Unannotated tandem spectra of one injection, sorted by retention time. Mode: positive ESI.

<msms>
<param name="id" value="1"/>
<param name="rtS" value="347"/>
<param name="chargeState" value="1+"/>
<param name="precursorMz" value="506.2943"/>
<mass_to_charge>81.0725 93.0728 95.0885 105.0731 107.0892 109.1047 119.0892 121.1049 131.0896 133.1052 145.1058 147.1215 157.1059 159.1219 199.1544 213.1699 355.2740 373.2849</mass_to_charge>
<rel_int>172 105 171 172 155 99 148 89 102 85 165 87 86 183 95 115 1000 976</rel_int>
</msms>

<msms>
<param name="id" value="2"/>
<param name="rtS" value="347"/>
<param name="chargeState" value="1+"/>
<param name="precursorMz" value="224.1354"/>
<mass_to_charge>56.9442 58.0672 60.0828 79.0567 91.0570 93.0728 95.0521 97.9718 103.0578 105.0479 113.9671 119.0531 121.0686 141.9633 155.9800 159.9740 165.0597 224.1349</mass_to_charge>
<rel_int>25 131 93 220 177 676 48 30 28 36 104 94 216 51 45 70 390 1000</rel_int>
</msms>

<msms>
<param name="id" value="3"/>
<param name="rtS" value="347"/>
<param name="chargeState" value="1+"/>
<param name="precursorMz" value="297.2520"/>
<mass_to_charge>55.0562 67.0564 69.0722 79.0568 81.0724 85.1037 91.0571 93.0731 95.0885 107.0890 109.1047 113.0994 121.1049 123.1207 149.1374 261.2286 279.2404 297.2504</mass_to_charge>
<rel_int>223 737 280 144 1000 148 152 347 685 224 289 266 278 236 118 159 885 151</rel_int>
</msms>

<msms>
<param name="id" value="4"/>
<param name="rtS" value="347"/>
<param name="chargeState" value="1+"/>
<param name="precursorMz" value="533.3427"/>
<mass_to_charge>81.0724 95.0885 105.0732 119.0896 126.0259 133.1052 145.1056 157.1058 159.1219 171.1217 183.1236 199.1544 209.1390 319.2524 337.2623 462.2809 480.2923 498.2998</mass_to_charge>
<rel_int>143 131 148 100 611 105 128 110 127 131 116 128 230 130 245 1000 386 195</rel_int>
</msms>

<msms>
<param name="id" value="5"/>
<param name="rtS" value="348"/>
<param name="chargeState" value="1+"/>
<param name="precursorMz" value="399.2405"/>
<mass_to_charge>55.0562 83.0881 107.0525 108.0842 126.0955 150.0959 166.0914 167.0996 168.1071 180.1078 214.1292 256.1411 273.1402 274.1521 275.1836 293.1949 381.2303 399.2396</mass_to_charge>
<rel_int>121 147 629 708 96 245 45 49 1000 76 214 59 53 584 184 385 43 348</rel_int>
</msms>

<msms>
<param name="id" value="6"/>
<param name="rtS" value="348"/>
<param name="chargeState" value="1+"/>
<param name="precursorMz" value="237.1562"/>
<mass_to_charge>95.0887 101.0630 107.0891 109.1046 119.0894 121.1054 123.0842 129.0736 131.0900 135.1210 136.0926 137.1005 144.0977 159.1219 161.1010 177.1328 179.1123 237.1551</mass_to_charge>
<rel_int>139 45 49 71 211 48 369 36 54 165 48 495 99 341 125 198 1000 80</rel_int>
</msms>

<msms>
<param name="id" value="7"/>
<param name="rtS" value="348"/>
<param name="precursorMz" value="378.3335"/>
<mass_to_charge>55.0561 57.0355 67.0565 69.0720 79.0566 81.0725 95.0884 97.0676 107.0525 121.0687 147.0484 153.0230 165.0234 183.0344 273.0843 279.2399 285.0841 297.2513</mass_to_charge>
<rel_int>46 46 74 43 61 93 71 60 206 43 74 120 1000 292 219 178 381 102</rel_int>
</msms>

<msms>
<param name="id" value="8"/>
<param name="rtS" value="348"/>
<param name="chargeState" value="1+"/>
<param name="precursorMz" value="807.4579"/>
<mass_to_charge>121.0925 124.0798 138.0954 164.0755 166.0917 180.1075 272.1354 285.1678 303.1794 305.1961 343.1745 344.1830 345.1930 470.2766 593.3529 595.3699 701.4107 807.4509</mass_to_charge>
<rel_int>40 70 53 38 53 1000 52 146 196 52 139 299 70 56 141 82 61 45</rel_int>
</msms>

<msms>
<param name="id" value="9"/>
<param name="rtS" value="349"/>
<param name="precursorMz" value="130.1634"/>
<mass_to_charge>54.0000 57.0719 65.9065 67.0567 74.0259 74.0987 78.0010 84.0835 86.0092 87.0068 88.1148 113.9673 130.1631</mass_to_charge>
<rel_int>11 94 14 20 113 117 22 38 21 157 430 38 1000</rel_int>
</msms>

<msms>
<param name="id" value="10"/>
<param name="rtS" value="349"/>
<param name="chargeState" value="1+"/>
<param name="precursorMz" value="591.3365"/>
<mass_to_charge>136.0801 164.0756 180.1074 211.1293 225.1455 269.1365 283.1526 343.1755 344.1815 466.2463 467.2558 591.3358</mass_to_charge>
<rel_int>165 198 41 67 71 36 36 1000 21 64 41 466</rel_int>
</msms>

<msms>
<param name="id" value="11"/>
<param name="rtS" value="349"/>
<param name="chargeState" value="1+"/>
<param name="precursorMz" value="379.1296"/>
<mass_to_charge>55.0198 79.0566 107.0525 121.0686 123.0115 141.0230 147.0486 153.0229 165.0234 183.0346 191.0399 259.0674 273.0841 285.0845 379.1289</mass_to_charge>
<rel_int>22 26 225 25 21 38 86 120 1000 286 26 29 192 396 341</rel_int>
</msms>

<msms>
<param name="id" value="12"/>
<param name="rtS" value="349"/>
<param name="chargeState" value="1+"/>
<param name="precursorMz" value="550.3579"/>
<mass_to_charge>67.0565 81.0725 93.0728 95.0886 105.0729 107.0888 109.1047 119.0891 121.1051 127.1159 133.1053 145.1059 159.1215 213.1702 363.3149 381.3260 399.3377 417.3485</mass_to_charge>
<rel_int>153 291 212 297 184 344 297 140 143 135 142 260 278 148 218 734 1000 943</rel_int>
</msms>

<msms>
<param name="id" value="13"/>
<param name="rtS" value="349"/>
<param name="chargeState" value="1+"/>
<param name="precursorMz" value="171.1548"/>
<mass_to_charge>55.0563 71.9071 72.0467 83.0881 89.0737 89.9430 93.0726 111.0841 113.0633 137.9552 148.9815 171.1545</mass_to_charge>
<rel_int>203 28 956 318 959 48 44 44 39 28 57 1000</rel_int>
</msms>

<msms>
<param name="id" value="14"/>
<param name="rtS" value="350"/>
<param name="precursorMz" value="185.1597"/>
<mass_to_charge>58.9446 69.0723 74.9399 81.0723 83.0881 85.0674 100.9702 107.0888 109.1046 114.9598 115.9678 116.9756 117.9834 123.1208 132.9710 139.9922 161.9745 167.1484</mass_to_charge>
<rel_int>134 141 80 111 67 120 68 115 104 378 189 925 1000 394 184 91 176 76</rel_int>
</msms>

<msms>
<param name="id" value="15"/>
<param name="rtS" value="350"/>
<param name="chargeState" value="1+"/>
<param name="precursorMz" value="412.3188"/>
<mass_to_charge>81.0724 93.0727 95.0886 105.0731 107.0889 119.0890 121.1049 133.1053 159.1217 161.1373 171.1219 185.1381 199.1548 213.1699 281.2342 323.2456 341.2576 359.2686</mass_to_charge>
<rel_int>69 64 87 72 106 81 66 69 74 65 133 76 61 82 77 78 1000 426</rel_int>
</msms>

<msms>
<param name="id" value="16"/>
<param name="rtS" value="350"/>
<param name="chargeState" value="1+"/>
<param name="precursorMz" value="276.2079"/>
<mass_to_charge>55.0563 57.0719 61.0127 69.0721 71.0877 81.0725 83.0881 93.0724 95.0885 97.0677 97.1043 107.0889 121.1050 125.1002 163.1532 181.1646 199.1754 259.1803</mass_to_charge>
<rel_int>175 93 282 211 79 214 250 130 142 85 208 141 94 88 364 235 85 1000</rel_int>
</msms>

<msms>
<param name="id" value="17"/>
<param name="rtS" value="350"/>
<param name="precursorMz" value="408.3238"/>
<mass_to_charge>55.0562 67.0564 69.0721 81.0724 93.0727 95.0885 97.0677 99.0469 101.0633 105.0732 107.0889 119.0891 123.0843 133.1056 157.1064 213.1712 355.2733 373.2852</mass_to_charge>
<rel_int>111 129 134 232 169 216 129 112 165 145 164 167 140 140 117 145 1000 658</rel_int>
</msms>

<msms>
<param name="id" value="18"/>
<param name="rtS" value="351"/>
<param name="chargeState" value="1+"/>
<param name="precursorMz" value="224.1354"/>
<mass_to_charge>56.9443 58.0673 60.0829 79.0567 91.0571 93.0728 95.0521 103.0576 105.0481 113.9671 119.0531 121.0686 131.9784 141.9632 159.9742 165.0599 200.9777 224.1351</mass_to_charge>
<rel_int>24 138 76 201 190 742 58 24 36 91 78 229 26 40 33 385 25 1000</rel_int>
</msms>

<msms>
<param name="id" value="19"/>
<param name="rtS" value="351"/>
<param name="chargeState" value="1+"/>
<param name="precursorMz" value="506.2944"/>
<mass_to_charge>67.0564 81.0724 93.0727 95.0886 105.0735 107.0889 119.0894 121.1049 131.0898 133.1055 145.1057 147.1217 157.1059 159.1220 199.1549 213.1701 355.2740 373.2849</mass_to_charge>
<rel_int>84 165 142 157 143 156 164 85 100 114 97 84 76 76 89 127 1000 959</rel_int>
</msms>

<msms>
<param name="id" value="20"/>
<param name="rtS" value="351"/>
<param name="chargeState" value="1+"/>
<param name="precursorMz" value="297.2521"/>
<mass_to_charge>55.0562 57.0720 67.0565 69.0722 79.0567 81.0725 85.1038 91.0572 93.0728 95.0886 107.0888 109.1046 113.0996 123.1205 133.1055 149.1370 261.2287 279.2404</mass_to_charge>
<rel_int>239 156 640 260 244 838 282 141 201 665 157 272 389 166 158 210 235 1000</rel_int>
</msms>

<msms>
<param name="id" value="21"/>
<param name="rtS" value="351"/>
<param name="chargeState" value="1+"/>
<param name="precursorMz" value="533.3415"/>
<mass_to_charge>55.0562 81.0724 93.0729 95.0884 105.0733 107.0888 119.0893 126.0258 157.1066 159.1221 171.1227 209.1388 227.1496 319.2519 337.2631 462.2816 480.2911 498.3025</mass_to_charge>
<rel_int>119 112 160 120 141 112 192 605 123 121 104 152 181 147 295 1000 480 268</rel_int>
</msms>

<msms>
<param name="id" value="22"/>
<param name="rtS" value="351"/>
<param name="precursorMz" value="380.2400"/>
<mass_to_charge>95.0884 97.0678 99.0472 101.0629 107.0526 108.0560 113.0632 123.0840 147.0491 153.0229 165.0235 166.0269 183.0346 184.0379 273.0845 274.0880 285.0845 286.0877</mass_to_charge>
<rel_int>79 262 160 130 227 87 121 92 86 126 1000 564 299 136 129 228 183 555</rel_int>
</msms>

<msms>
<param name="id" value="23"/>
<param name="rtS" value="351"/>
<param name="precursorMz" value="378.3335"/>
<mass_to_charge>55.0198 79.0566 95.0886 97.0315 107.0526 121.0687 141.0227 147.0487 153.0230 165.0234 183.0345 191.0399 273.0838 279.2412 285.0846 297.2516</mass_to_charge>
<rel_int>25 26 24 20 197 29 41 55 123 1000 269 27 145 36 222 21</rel_int>
</msms>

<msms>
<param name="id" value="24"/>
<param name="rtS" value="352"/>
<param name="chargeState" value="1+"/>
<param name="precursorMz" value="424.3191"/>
<mass_to_charge>81.0725 95.0884 119.0894 143.0901 157.1063 169.1064 183.1225 185.1381 225.1700 227.1512 235.1554 245.1609 271.1780 317.2360 335.2472 353.2583 371.2697 389.2800</mass_to_charge>
<rel_int>174 141 119 143 153 119 117 121 113 115 152 121 236 148 402 1000 672 559</rel_int>
</msms>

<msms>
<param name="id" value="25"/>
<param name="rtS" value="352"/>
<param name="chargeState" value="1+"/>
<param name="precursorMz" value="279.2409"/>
<mass_to_charge>55.0561 67.0564 69.0720 79.0565 81.0724 93.0728 95.0886 107.0891 109.1045 121.1050 123.1210 137.1364 147.1218 149.0280 173.0569 201.0525 219.0636 279.2403</mass_to_charge>
<rel_int>77 497 87 99 512 74 358 66 189 70 80 66 62 1000 139 623 647 404</rel_int>
</msms>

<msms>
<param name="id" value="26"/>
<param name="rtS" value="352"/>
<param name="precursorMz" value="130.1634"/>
<mass_to_charge>57.0719 71.9324 74.0259 74.0989 78.0014 84.0835 85.0673 87.0069 88.1149 113.9672 130.1632</mass_to_charge>
<rel_int>84 13 99 109 30 38 19 192 444 44 1000</rel_int>
</msms>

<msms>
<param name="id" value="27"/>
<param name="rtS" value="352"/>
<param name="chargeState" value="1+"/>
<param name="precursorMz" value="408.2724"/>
<mass_to_charge>67.0564 79.0565 81.0723 93.0727 95.0885 97.0677 105.0730 107.0890 119.0893 121.1052 133.1052 145.1055 193.1280 213.1704 291.2039 354.2602 355.2736 373.2847</mass_to_charge>
<rel_int>150 139 226 156 170 147 167 253 221 143 139 167 402 203 172 151 1000 457</rel_int>
</msms>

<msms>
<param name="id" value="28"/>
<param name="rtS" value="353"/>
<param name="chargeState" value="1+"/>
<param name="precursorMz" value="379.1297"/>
<mass_to_charge>79.0567 81.0723 95.0884 107.0525 121.0684 141.0228 147.0484 153.0230 165.0234 183.0346 191.0397 259.0673 273.0844 279.2404 280.2443 285.0845 379.1291</mass_to_charge>
<rel_int>25 26 28 199 33 32 67 137 1000 281 30 29 205 30 22 384 323</rel_int>
</msms>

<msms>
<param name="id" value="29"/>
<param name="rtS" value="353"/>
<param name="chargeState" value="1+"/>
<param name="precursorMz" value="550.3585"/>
<mass_to_charge>67.0564 81.0724 93.0728 95.0885 105.0733 107.0887 109.1046 119.0894 121.1049 133.1054 145.1059 147.1214 159.1218 213.1699 363.3164 381.3267 399.3380 417.3487</mass_to_charge>
<rel_int>143 246 172 190 187 203 242 172 146 131 215 123 156 131 125 1000 804 603</rel_int>
</msms>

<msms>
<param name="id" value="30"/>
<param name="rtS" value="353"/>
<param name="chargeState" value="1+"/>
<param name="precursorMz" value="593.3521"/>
<mass_to_charge>55.0562 121.0921 136.0804 164.0759 166.0922 180.1074 211.1301 212.1377 225.1456 270.1459 271.1520 283.1527 285.1685 343.1761 344.1829 468.2621 469.2719 593.3503</mass_to_charge>
<rel_int>45 33 143 111 33 59 130 80 102 68 69 56 342 527 1000 119 56 806</rel_int>
</msms>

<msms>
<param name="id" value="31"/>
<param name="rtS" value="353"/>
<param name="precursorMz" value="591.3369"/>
<mass_to_charge>55.0563 67.0563 81.0724 93.0725 136.0800 164.0757 180.1075 211.1294 225.1451 239.1622 283.1531 343.1756 466.2458 467.2582 591.3364</mass_to_charge>
<rel_int>30 20 34 21 184 192 49 76 65 24 43 1000 43 38 456</rel_int>
</msms>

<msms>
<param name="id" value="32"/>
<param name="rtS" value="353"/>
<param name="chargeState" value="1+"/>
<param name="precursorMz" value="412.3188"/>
<mass_to_charge>81.0724 93.0727 95.0884 105.0732 107.0885 119.0893 133.1052 145.1059 147.1215 159.1217 171.1225 185.1381 199.1544 213.1705 281.2352 323.2481 341.2577 359.2688</mass_to_charge>
<rel_int>99 70 92 82 119 78 61 66 69 80 147 59 68 84 79 79 1000 532</rel_int>
</msms>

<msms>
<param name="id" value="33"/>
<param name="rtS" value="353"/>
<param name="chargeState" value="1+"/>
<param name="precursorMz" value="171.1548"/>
<mass_to_charge>51.0662 55.0562 60.0017 72.0467 83.0880 89.0737 93.0727 95.1271 111.0840 148.9822 171.1545</mass_to_charge>
<rel_int>26 234 28 909 329 892 46 33 59 39 1000</rel_int>
</msms>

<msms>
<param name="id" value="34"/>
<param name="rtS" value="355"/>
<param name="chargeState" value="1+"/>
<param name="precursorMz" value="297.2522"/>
<mass_to_charge>55.0563 67.0564 69.0721 79.0568 81.0724 83.0881 85.1038 93.0729 95.0885 97.1042 107.0889 109.1045 113.0996 121.1052 123.1207 261.2287 279.2407 297.2512</mass_to_charge>
<rel_int>225 597 356 204 841 130 156 325 683 129 147 222 250 203 177 213 1000 148</rel_int>
</msms>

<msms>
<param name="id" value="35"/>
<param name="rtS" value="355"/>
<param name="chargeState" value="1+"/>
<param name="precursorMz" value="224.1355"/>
<mass_to_charge>58.0672 60.0828 79.0567 91.0571 93.0728 95.0525 103.0575 105.0480 113.9674 119.0529 121.0687 141.9631 155.9792 159.9734 165.0598 177.9615 200.9787 224.1351</mass_to_charge>
<rel_int>132 77 205 204 703 33 33 35 71 86 228 40 35 77 398 27 29 1000</rel_int>
</msms>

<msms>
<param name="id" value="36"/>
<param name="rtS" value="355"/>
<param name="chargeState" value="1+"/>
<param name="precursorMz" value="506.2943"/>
<mass_to_charge>79.0567 81.0722 93.0729 95.0886 105.0732 107.0890 119.0894 121.1051 131.0896 133.1054 135.1210 145.1058 147.1212 159.1218 171.1224 213.1702 355.2738 373.2850</mass_to_charge>
<rel_int>94 152 112 155 152 203 161 107 89 131 87 144 88 133 101 101 1000 932</rel_int>
</msms>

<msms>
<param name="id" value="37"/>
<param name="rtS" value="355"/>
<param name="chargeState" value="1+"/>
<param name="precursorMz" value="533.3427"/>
<mass_to_charge>81.0724 93.0727 95.0886 105.0731 107.0888 121.1051 126.0259 133.1057 145.1058 157.1057 185.1391 199.1539 227.1500 319.2515 337.2613 462.2802 480.2931 498.3047</mass_to_charge>
<rel_int>225 207 184 136 278 129 717 130 159 132 161 145 199 177 294 1000 494 177</rel_int>
</msms>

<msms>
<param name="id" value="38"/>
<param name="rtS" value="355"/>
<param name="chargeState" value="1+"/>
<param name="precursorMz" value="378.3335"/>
<mass_to_charge>55.0562 67.0564 69.0721 79.0568 81.0723 95.0885 97.0678 99.0473 99.0835 107.0888 109.1046 113.0630 121.1048 139.1163 165.0230 279.2399 297.2183 297.2512</mass_to_charge>
<rel_int>156 314 156 121 344 345 157 131 160 121 193 108 161 103 187 1000 111 537</rel_int>
</msms>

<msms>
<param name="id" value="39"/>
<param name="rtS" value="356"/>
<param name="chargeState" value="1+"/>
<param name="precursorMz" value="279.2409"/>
<mass_to_charge>55.0562 57.0718 67.0564 69.0722 79.0568 81.0724 95.0886 107.0889 109.1046 123.1204 145.1050 149.0280 171.0418 173.0574 201.0523 219.0638 261.2290 279.2405</mass_to_charge>
<rel_int>72 89 423 112 55 387 298 57 132 98 53 1000 58 71 637 874 64 280</rel_int>
</msms>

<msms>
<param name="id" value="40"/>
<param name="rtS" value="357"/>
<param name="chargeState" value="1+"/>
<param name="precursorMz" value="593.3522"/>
<mass_to_charge>55.0561 120.0849 136.0799 164.0756 180.1077 211.1292 212.1365 225.1458 270.1438 271.1521 283.1516 285.1683 343.1759 344.1829 345.1810 468.2649 469.2700 593.3508</mass_to_charge>
<rel_int>66 53 130 134 94 121 63 119 77 123 75 275 501 1000 52 78 66 744</rel_int>
</msms>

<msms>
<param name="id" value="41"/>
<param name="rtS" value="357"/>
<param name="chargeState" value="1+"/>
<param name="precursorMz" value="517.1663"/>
<mass_to_charge>81.0724 107.0525 107.0891 109.0317 123.0477 139.0435 151.0441 165.0233 177.0237 195.0350 259.0682 271.0689 311.0641 317.0753 329.0750 365.1141 411.1193 423.1205</mass_to_charge>
<rel_int>100 1000 102 199 633 112 215 396 355 372 215 163 114 148 261 112 450 516</rel_int>
</msms>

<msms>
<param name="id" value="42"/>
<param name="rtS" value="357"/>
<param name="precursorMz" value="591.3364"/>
<mass_to_charge>67.0564 70.9021 81.0724 121.0166 124.9669 136.0799 164.0757 180.1075 211.1292 225.1452 283.1541 293.2230 305.1829 337.6809 343.1757 466.2464 467.2538 591.3353</mass_to_charge>
<rel_int>34 21 41 20 20 175 185 50 67 54 29 27 25 22 1000 68 43 500</rel_int>
</msms>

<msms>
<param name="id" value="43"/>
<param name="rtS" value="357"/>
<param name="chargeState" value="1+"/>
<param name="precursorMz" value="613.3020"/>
<mass_to_charge>105.0735 107.0891 119.0892 126.0260 133.1054 157.1060 159.1216 199.1548 208.0702 209.1390 213.1704 227.1501 319.2520 337.2628 462.2813 480.2926 498.3042 516.3145</mass_to_charge>
<rel_int>96 118 100 680 91 110 124 120 137 216 97 135 175 303 1000 500 375 137</rel_int>
</msms>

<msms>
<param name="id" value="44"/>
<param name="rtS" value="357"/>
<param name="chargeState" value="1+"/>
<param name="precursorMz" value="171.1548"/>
<mass_to_charge>55.0563 72.0467 83.0881 84.0195 89.0737 103.8701 111.0838 115.0535 130.9706 148.9823 162.9683 171.1545</mass_to_charge>
<rel_int>211 932 297 40 881 35 61 31 56 41 30 1000</rel_int>
</msms>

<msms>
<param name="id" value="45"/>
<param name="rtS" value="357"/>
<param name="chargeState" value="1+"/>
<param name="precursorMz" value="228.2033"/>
<mass_to_charge>55.0562 67.0564 69.0721 81.0725 83.0881 93.0729 95.0885 97.1043 109.1047 116.9553 118.9712 119.0894 119.9789 145.9590 163.9700 175.1537 193.1644 228.2039</mass_to_charge>
<rel_int>414 510 278 530 470 105 1000 247 578 145 247 121 346 102 248 400 317 160</rel_int>
</msms>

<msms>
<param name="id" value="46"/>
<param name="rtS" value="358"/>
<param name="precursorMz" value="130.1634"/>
<mass_to_charge>50.9636 57.0718 70.0672 72.9396 74.0260 74.0987 78.0013 84.0469 84.0834 87.0068 88.1148 113.9675 130.1632</mass_to_charge>
<rel_int>14 94 16 16 108 101 45 16 46 168 472 25 1000</rel_int>
</msms>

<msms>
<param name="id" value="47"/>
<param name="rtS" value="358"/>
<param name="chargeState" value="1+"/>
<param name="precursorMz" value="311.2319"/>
<mass_to_charge>55.0562 67.0563 71.0877 81.0724 83.0516 83.0881 93.0728 95.0883 99.0835 105.0736 107.0887 109.1045 133.1053 139.1162 151.1163 275.2083 293.2200 311.2308</mass_to_charge>
<rel_int>214 322 356 224 148 185 260 312 257 154 163 178 165 211 227 367 1000 177</rel_int>
</msms>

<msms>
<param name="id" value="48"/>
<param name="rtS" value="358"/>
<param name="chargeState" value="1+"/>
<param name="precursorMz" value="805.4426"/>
<mass_to_charge>124.0796 136.0800 138.0957 164.0755 180.1075 225.1461 271.1534 272.1362 284.1362 285.1692 303.1803 343.1756 344.1834 468.2629 574.3091 593.3516 699.3992 805.4422</mass_to_charge>
<rel_int>109 70 81 118 1000 49 57 174 45 134 297 516 424 225 56 84 126 101</rel_int>
</msms>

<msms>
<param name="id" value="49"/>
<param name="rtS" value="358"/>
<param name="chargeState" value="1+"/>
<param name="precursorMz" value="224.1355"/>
<mass_to_charge>58.0672 60.0829 72.9394 79.0567 91.0570 93.0728 95.0521 97.9719 105.0482 113.9675 119.0528 121.0686 131.9784 141.9631 159.9742 165.0598 200.9782 224.1350</mass_to_charge>
<rel_int>111 84 25 196 168 631 43 26 36 110 66 229 31 46 61 340 42 1000</rel_int>
</msms>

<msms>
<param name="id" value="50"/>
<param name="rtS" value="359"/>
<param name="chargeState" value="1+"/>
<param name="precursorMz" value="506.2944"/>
<mass_to_charge>79.0567 81.0724 93.0728 95.0885 105.0733 107.0525 107.0889 109.1048 119.0897 121.1048 131.0895 133.1055 145.1059 159.1218 213.1703 227.1866 355.2737 373.2848</mass_to_charge>
<rel_int>74 169 126 135 125 70 137 83 126 81 89 111 145 142 113 69 1000 821</rel_int>
</msms>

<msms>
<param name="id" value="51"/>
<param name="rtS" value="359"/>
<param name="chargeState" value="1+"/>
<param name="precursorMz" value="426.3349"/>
<mass_to_charge>81.0723 93.0727 95.0886 105.0732 107.0888 109.1047 119.0892 121.1049 131.0898 133.1053 145.1057 147.1215 157.1060 159.1217 199.1541 213.1704 355.2737 373.2851</mass_to_charge>
<rel_int>91 90 82 105 96 63 95 57 70 100 80 60 53 88 60 78 1000 639</rel_int>
</msms>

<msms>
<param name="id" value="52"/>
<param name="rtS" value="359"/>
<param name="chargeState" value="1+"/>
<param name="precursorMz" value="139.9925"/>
<mass_to_charge>57.9368 58.0672 70.0673 112.0788 116.9757 120.1224 134.9516</mass_to_charge>
<rel_int>355 167 80 91 1000 69 66</rel_int>
</msms>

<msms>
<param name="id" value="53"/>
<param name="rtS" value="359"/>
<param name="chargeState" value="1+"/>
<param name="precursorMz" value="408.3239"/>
<mass_to_charge>55.0561 67.0563 81.0724 93.0727 95.0883 97.0676 101.0627 105.0730 107.0887 119.0892 133.1050 145.1056 157.1063 159.1212 171.1220 193.1287 355.2735 373.2857</mass_to_charge>
<rel_int>72 102 129 73 173 70 90 81 134 88 105 112 99 75 71 101 1000 496</rel_int>
</msms>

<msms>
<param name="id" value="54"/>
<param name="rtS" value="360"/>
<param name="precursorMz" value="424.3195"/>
<mass_to_charge>67.0564 79.0566 81.0724 93.0728 95.0885 105.0732 107.0889 121.1048 133.1054 145.1056 159.1218 342.2609 352.2458 353.2574 371.2688 389.2818 405.2755 406.2793</mass_to_charge>
<rel_int>154 121 214 447 386 252 235 129 142 203 163 124 128 229 500 137 462 1000</rel_int>
</msms>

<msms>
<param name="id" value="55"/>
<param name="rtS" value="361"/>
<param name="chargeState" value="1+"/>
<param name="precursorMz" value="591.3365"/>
<mass_to_charge>55.0561 67.0564 83.0881 95.0882 136.0802 164.0760 180.1067 211.1302 225.1455 299.1484 299.1805 334.1993 343.1754 344.1813 465.2354 466.2473 467.2534 591.3357</mass_to_charge>
<rel_int>33 30 33 31 199 192 52 91 39 196 41 29 1000 33 32 192 69 660</rel_int>
</msms>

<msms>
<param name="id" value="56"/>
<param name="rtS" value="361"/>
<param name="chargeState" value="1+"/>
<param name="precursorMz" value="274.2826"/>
<mass_to_charge>57.0719 62.0621 70.0673 71.0878 85.1038 88.0784 102.0946 106.0896 229.2059 230.2552 256.2713 274.2824</mass_to_charge>
<rel_int>69 5 103 28 10 148 46 80 8 7 67 1000</rel_int>
</msms>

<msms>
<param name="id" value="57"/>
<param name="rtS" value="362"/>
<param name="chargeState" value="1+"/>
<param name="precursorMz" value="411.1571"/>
<mass_to_charge>79.0567 107.0525 119.0529 137.0642 141.0591 153.0593 163.0447 167.0395 179.0395 181.0553 193.0557 259.1049 271.1042 287.1002 299.1007 305.1116 317.1118 375.1325</mass_to_charge>
<rel_int>41 1000 27 27 68 89 33 51 104 58 184 37 46 206 215 48 68 36</rel_int>
</msms>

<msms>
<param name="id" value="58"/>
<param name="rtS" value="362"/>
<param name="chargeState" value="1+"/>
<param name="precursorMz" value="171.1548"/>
<mass_to_charge>55.0563 70.0097 72.0467 83.0880 89.0737 104.1373 107.0890 111.0834 119.0607 171.1545</mass_to_charge>
<rel_int>213 27 1000 291 972 29 33 43 33 951</rel_int>
</msms>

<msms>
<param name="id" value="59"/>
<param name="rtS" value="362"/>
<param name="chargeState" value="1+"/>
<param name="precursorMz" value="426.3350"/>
<mass_to_charge>81.0723 93.0727 95.0885 105.0732 107.0888 119.0893 121.1048 133.1052 145.1057 147.1212 157.1063 159.1218 185.1381 199.1546 213.1705 355.2738 373.2848 426.3348</mass_to_charge>
<rel_int>77 80 103 109 114 85 55 96 103 64 51 68 60 57 74 1000 688 50</rel_int>
</msms>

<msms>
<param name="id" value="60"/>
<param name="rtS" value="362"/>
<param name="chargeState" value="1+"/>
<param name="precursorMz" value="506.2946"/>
<mass_to_charge>81.0724 93.0728 95.0886 105.0731 107.0891 109.1045 119.0896 121.1050 131.0896 133.1053 145.1056 147.1210 159.1213 171.1218 185.1383 213.1709 355.2737 373.2850</mass_to_charge>
<rel_int>168 99 134 155 138 81 137 82 86 115 143 79 115 69 70 133 1000 788</rel_int>
</msms>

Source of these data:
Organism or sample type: Mus musculus
MS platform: Q Exactive
Project: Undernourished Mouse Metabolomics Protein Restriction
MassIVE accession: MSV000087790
